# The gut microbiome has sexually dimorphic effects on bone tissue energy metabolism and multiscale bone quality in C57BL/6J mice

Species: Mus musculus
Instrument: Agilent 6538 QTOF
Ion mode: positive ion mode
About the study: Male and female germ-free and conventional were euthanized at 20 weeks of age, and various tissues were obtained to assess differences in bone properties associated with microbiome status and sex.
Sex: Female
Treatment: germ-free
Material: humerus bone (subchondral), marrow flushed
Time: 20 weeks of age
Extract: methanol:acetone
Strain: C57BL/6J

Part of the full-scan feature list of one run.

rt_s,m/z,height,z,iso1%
60,600.460,6.1e5,1,35
60,512.412,5.3e5,1,51
60,576.401,5.3e5,-,-
60,415.208,5.1e5,1,27
60,372.238,5.0e5,1,27
60,532.379,2.9e5,-,-
60,572.433,2.8e5,-,-
60,130.155,2.7e5,-,-
60,528.406,2.1e5,-,-
60,578.390,1.9e5,-,-
60,358.222,1.7e5,-,-
60,683.421,1.6e5,-,-
60,662.473,1.6e5,1,46
60,119.082,1.5e5,-,-
60,484.379,1.4e5,-,-
60,488.352,1.1e5,-,-
60,676.493,9.6e4,-,-
60,103.952,5.6e4,-,-
62,692.488,1.5e6,1,39
62,669.410,1.2e6,1,35
62,245.133,1.1e6,1,11
62,664.453,7.3e5,1,50
62,581.363,4.7e5,-,-
62,124.086,4.3e5,-,-
62,289.155,4.0e5,-,-
62,488.290,1.9e5,1,32
62,136.110,8.9e4,-,-
62,707.505,7.4e4,-,-
62,268.205,6.5e4,-,-
63,644.488,4.7e5,1,33
63,616.459,2.6e5,1,33
63,312.230,2.2e5,-,-
63,438.187,1.2e5,-,-
63,685.386,7.9e4,-,-
64,102.127,3.5e5,-,-
64,122.095,3.1e5,-,-
64,750.525,1.2e5,1,45
64,727.449,1.0e5,-,-
64,722.495,7.9e4,-,-
64,764.539,4.6e4,-,-
66,713.437,7.4e5,1,37
66,708.485,5.1e5,1,48
67,736.510,9.8e5,1,39
67,729.410,9.6e4,-,-
67,628.336,8.7e4,1,40
69,688.513,3.5e5,1,35
69,660.478,1.9e5,1,33
70,772.483,2.5e4,-,-
71,794.551,9.3e4,1,46
71,533.374,5.5e4,-,-
71,766.521,4.8e4,-,-
71,215.139,2.6e4,-,-
73,780.536,5.7e5,1,43
73,752.509,2.6e5,1,49
73,759.470,3.6e4,-,-
74,193.159,7.9e4,-,-
74,243.117,3.4e4,-,-
75,618.446,9.7e4,1,41
75,597.336,3.7e4,-,-
75,116.106,3.7e4,-,-
75,590.420,2.5e4,-,-
75,632.467,2.0e4,-,-
77,174.143,3.7e5,-,-
77,732.542,2.6e5,1,40
77,577.403,1.1e5,1,25
77,533.358,6.4e4,-,-
77,710.468,4.3e4,-,-
78,192.155,8.1e5,-,-
78,156.135,5.8e4,-,-
78,175.150,3.9e4,-,-
78,134.113,3.2e4,-,-
79,648.459,1.9e6,1,34
79,662.473,1.8e5,1,38
79,356.256,8.7e4,-,-
79,838.583,7.4e4,1,51
79,634.445,4.3e4,-,-
79,676.493,2.7e4,-,-
79,810.551,2.3e4,-,-
81,625.385,4.9e5,-,-
81,600.460,4.3e5,1,31
81,824.562,3.9e5,1,44
81,641.358,8.0e4,-,-
81,275.107,3.8e4,-,-
82,577.386,1.3e5,1,31
82,796.533,1.2e5,1,53
82,319.132,5.0e4,-,-
82,573.432,4.2e4,-,-
82,627.387,3.6e4,-,-
82,321.123,3.3e4,-,-
84,692.488,1.2e6,1,39
84,706.506,1.4e5,1,42
84,776.568,1.3e5,1,42
84,438.187,3.7e4,-,-
84,817.457,3.1e4,-,-
85,685.386,1.1e5,1,38
85,678.475,5.9e4,1,44
85,684.431,3.8e4,-,-
86,669.410,9.6e5,1,35
86,664.453,5.5e5,1,52
86,214.136,2.8e5,1,12
